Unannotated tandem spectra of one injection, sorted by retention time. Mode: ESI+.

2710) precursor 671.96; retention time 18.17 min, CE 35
307.02   292;
364.87   344;
387.05   162;
393.36   698;
481.25   999;
495.77   215;
509.55   200;
519.14   306;
542.55   470;
563.67   692;
566.57   176;
604.97   399;
609.46   364;
628.91   229;
654.34   280

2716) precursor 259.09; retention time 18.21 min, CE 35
83.85   14;
129.89   999

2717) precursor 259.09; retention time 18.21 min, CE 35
129.88   999;
130.88   795;
146.99   69;
170.83   26;
201.80   11;
211.85   22;
213.96   45;
224.15   18;
229.63   23;
232.18   22;
242.03   217;
243.10   53

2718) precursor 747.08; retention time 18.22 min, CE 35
679.70   171;
719.13   999

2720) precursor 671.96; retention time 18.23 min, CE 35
199.71   979;
307.32   290;
481.21   999;
542.92   523;
573.52   220

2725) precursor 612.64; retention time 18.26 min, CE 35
269.12   798;
357.37   593;
358.03   243;
408.12   299;
419.88   606;
423.46   299;
483.32   603;
484.16   999;
489.19   523;
496.30   246;
511.82   504;
514.01   173;
538.92   303;
584.88   592;
592.55   227;
594.88   830

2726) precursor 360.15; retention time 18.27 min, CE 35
145.03   76;
198.07   64;
200.00   76;
225.86   167;
227.83   68;
230.97   65;
239.99   43;
244.10   81;
244.96   54;
254.05   59;
256.11   36;
268.04   81;
275.90   38;
289.12   203;
295.71   48;
297.01   41;
300.12   689;
306.63   64;
312.12   307;
313.16   68;
314.07   542;
316.04   86;
324.14   216;
324.94   999;
330.38   35;
342.03   414;
342.92   975;
347.71   149

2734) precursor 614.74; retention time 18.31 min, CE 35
316.11   305;
355.13   604;
428.05   791;
484.38   326;
485.37   999;
486.17   777;
517.15   256;
563.13   236;
583.89   415;
594.72   196;
596.06   915;
597.35   264

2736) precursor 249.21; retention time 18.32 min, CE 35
100.81   58;
114.86   431;
116.92   198;
117.91   14;
123.04   20;
132.77   39;
136.04   12;
150.82   17;
159.12   18;
161.12   30;
172.89   999;
175.01   83;
179.03   36;
181.00   22;
185.00   15;
188.91   22;
193.14   59;
203.04   89;
204.00   19;
205.05   49;
206.90   33;
214.01   40;
219.57   15;
221.13   32;
222.66   39;
231.08   327;
232.09   21;
240.40   23

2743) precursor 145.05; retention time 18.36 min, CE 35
84.81   23;
98.96   270;
126.85   999

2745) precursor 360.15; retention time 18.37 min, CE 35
127.09   43;
163.09   76;
179.25   56;
180.33   66;
196.87   49;
228.00   56;
230.83   129;
244.04   47;
245.19   66;
267.91   65;
271.40   43;
288.86   130;
294.87   44;
297.07   229;
299.98   767;
304.27   75;
306.45   48;
311.97   311;
313.94   436;
316.28   77;
324.27   211;
324.87   999;
332.28   76;
342.08   541;
342.90   592;
347.68   125;
348.51   88;
354.14   133

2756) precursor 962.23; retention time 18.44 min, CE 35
769.69   999

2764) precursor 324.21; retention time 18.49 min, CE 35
211.99   32;
268.08   999;
314.90   26

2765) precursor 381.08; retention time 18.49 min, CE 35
108.99   32;
164.93   32;
176.88   36;
200.83   215;
218.91   315;
232.14   46;
233.09   43;
245.50   71;
251.13   63;
251.84   38;
261.00   36;
282.99   82;
288.73   50;
290.13   52;
290.89   38;
295.26   58;
296.32   32;
299.09   39;
304.71   38;
320.65   43;
335.02   323;
336.78   35;
339.64   35;
344.87   78;
348.51   145;
352.98   38;
359.88   162;
363.09   999

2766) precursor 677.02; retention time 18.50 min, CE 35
465.06   932;
495.05   420;
512.13   268;
547.76   999;
578.96   813;
607.91   452;
616.57   697

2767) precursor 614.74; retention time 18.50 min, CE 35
356.15   367;
357.15   261;
400.15   117;
411.21   84;
423.00   999;
428.99   187;
439.12   216;
464.87   155;
485.14   823;
485.82   330;
499.16   106;
516.91   420;
534.47   125;
580.28   306;
596.34   260;
597.14   115

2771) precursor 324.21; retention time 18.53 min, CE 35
212.03   35;
268.11   999;
314.77   21

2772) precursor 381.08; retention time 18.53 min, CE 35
130.04   81;
189.67   37;
200.93   245;
212.02   49;
216.79   54;
218.92   534;
241.01   39;
242.68   140;
247.25   51;
260.82   154;
264.27   78;
265.11   80;
266.94   95;
275.26   46;
283.76   51;
289.24   62;
290.55   90;
309.38   74;
319.26   44;
321.05   188;
334.89   381;
336.07   62;
337.16   103;
339.53   139;
345.13   95;
360.99   49;
362.89   999;
369.67   273

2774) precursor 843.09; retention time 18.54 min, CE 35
651.04   458;
714.24   999;
807.02   679

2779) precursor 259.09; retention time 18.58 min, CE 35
83.81   13;
129.88   999

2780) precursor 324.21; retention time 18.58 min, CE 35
212.10   34;
268.12   999;
314.79   21

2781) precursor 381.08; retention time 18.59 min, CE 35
130.18   81;
149.97   61;
169.85   58;
196.21   73;
200.82   729;
219.08   545;
234.36   248;
252.14   117;
261.05   247;
265.04   111;
272.92   68;
290.80   298;
300.88   77;
308.81   230;
316.57   111;
318.72   175;
321.01   55;
335.01   299;
339.39   205;
344.93   288;
349.21   65;
351.87   211;
361.14   55;
362.80   999;
363.53   422;
369.86   265;
371.72   58;
374.70   131

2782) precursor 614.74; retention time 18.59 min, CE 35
248.07   855;
306.87   179;
356.05   227;
422.98   336;
441.98   237;
466.32   406;
483.98   224;
485.04   999;
486.35   717;
517.23   875;
524.98   200;
567.64   281;
587.78   578;
597.12   891

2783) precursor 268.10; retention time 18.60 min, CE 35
135.89   999;
211.99   18;
250.00   25

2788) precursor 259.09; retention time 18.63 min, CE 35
83.86   12;
129.96   999

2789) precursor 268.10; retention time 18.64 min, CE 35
135.92   999;
212.10   23;
250.04   17

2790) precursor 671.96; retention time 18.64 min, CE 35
481.46   146;
510.10   367;
524.34   351;
542.12   130;
542.89   466;
573.52   226;
574.22   352;
593.36   242;
609.57   164;
626.89   999;
630.07   189;
653.59   604

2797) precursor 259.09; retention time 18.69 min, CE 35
83.86   14;
129.88   999;
241.01   11

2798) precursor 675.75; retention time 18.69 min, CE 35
359.01   346;
393.04   429;
393.84   722;
445.95   262;
541.19   999;
546.14   634;
559.03   318;
570.99   649;
576.96   318;
578.50   318;
629.53   485;
630.81   234;
638.62   289

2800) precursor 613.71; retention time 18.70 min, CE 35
256.22   110;
298.26   187;
367.27   120;
410.42   188;
424.30   129;
432.34   139;
466.38   301;
483.99   999;
514.84   254;
515.84   405;
548.72   282;
565.26   244;
577.15   131;
595.25   158;
596.26   296;
597.39   509

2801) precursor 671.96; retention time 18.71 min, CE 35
307.31   207;
347.07   148;
420.96   693;
428.08   148;
473.98   221;
477.72   252;
479.46   560;
481.16   999;
492.14   231;
495.71   362;
537.90   246;
542.86   312;
549.92   195;
552.61   195;
625.70   195;
653.84   497

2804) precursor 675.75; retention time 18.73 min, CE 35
421.32   425;
499.98   736;
545.67   713;
577.00   806;
578.55   256;
631.63   524;
657.75   999;
659.58   235

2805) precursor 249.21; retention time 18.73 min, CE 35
100.90   28;
114.85   310;
116.91   151;
129.93   12;
132.46   15;
137.02   16;
159.05   35;
172.95   999;
174.82   69;
184.76   14;
188.94   56;
190.98   20;
192.96   54;
203.08   50;
204.99   26;
207.20   23;
213.05   11;
219.06   11;
231.09   216;
232.02   38

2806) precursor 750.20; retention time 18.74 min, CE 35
556.62   360;
568.90   495;
620.97   548;
651.64   999;
733.24   306

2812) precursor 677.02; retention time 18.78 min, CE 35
316.87   166;
451.23   258;
530.07   356;
548.22   307;
571.31   157;
578.79   222;
657.08   999

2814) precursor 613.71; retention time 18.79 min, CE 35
282.85   127;
307.27   198;
329.37   103;
355.14   108;
396.90   73;
400.94   192;
435.07   97;
440.25   203;
445.22   79;
451.03   185;
466.76   67;
481.26   103;
482.98   124;
484.12   999;
484.98   134;
595.20   404

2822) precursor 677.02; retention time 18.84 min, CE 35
436.49   112;
495.33   190;
502.74   165;
547.87   999;
570.84   351;
578.82   960;
614.94   632;
616.16   423

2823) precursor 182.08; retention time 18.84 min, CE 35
135.97   253;
164.92   999

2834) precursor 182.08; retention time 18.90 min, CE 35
135.94   241;
164.93   999

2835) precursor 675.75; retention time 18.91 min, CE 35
501.04   999;
513.20   382;
546.11   557;
578.33   250

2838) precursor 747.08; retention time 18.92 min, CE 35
404.92   168;
648.65   999;
700.64   249

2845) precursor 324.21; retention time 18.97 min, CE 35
212.09   28;
268.10   999

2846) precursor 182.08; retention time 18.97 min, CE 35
135.93   250;
164.92   999

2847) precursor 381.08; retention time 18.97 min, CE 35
158.26   70;
158.92   78;
182.03   84;
200.96   444;
219.02   503;
232.91   84;
234.81   102;
250.69   55;
266.16   76;
273.02   69;
279.11   187;
283.23   130;
289.84   70;
291.01   221;
293.03   61;
316.39   131;
317.06   53;
332.92   85;
335.16   349;
336.99   133;
340.00   50;
350.38   64;
362.99   999;
363.99   152;
369.24   206;
372.13   153;
372.80   119;
374.64   313

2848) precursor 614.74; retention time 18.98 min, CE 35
307.18   135;
323.21   125;
402.16   125;
480.98   108;
485.10   999;
502.91   291;
512.00   322;
536.22   360;
554.04   166;
577.95   268;
596.21   470

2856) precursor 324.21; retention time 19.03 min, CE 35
212.09   27;
268.13   999;
318.06   10

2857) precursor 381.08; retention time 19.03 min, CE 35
197.00   69;
201.04   355;
207.16   61;
219.09   269;
228.45   44;
231.07   47;
234.28   99;
242.98   93;
246.97   45;
250.94   131;
261.04   148;
270.89   78;
271.52   56;
273.09   130;
284.81   101;
289.15   116;
291.55   51;
292.33   52;
321.06   47;
332.83   52;
335.09   323;
337.06   73;
345.29   109;
350.40   91;
352.86   213;
360.86   63;
363.02   999;
364.08   126

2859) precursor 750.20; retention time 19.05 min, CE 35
524.55   225;
575.78   282;
585.12   497;
621.00   999;
647.96   859;
659.75   310;
731.63   468

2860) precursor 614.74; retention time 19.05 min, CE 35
272.94   303;
281.14   204;
414.98   279;
422.24   298;
480.44   195;
484.00   389;
485.16   915;
495.00   265;
517.14   411;
569.22   351;
572.05   909;
596.91   999

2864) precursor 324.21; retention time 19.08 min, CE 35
212.05   26;
268.10   999

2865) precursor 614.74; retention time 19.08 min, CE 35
295.09   194;
323.15   601;
355.05   533;
415.14   500;
434.24   999;
440.88   193;
452.19   786;
467.35   536;
480.89   503;
485.23   346;
506.75   565;
516.84   733;
554.56   466;
597.19   997

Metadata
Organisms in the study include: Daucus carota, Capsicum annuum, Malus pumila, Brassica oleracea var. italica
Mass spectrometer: LTQ-FT (Thermo Fisher Scientific)
This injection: organism: Brassica rapa var. pekinensis; tissue: shoot; isolate: KDRI2022_SE62_KP005
Title: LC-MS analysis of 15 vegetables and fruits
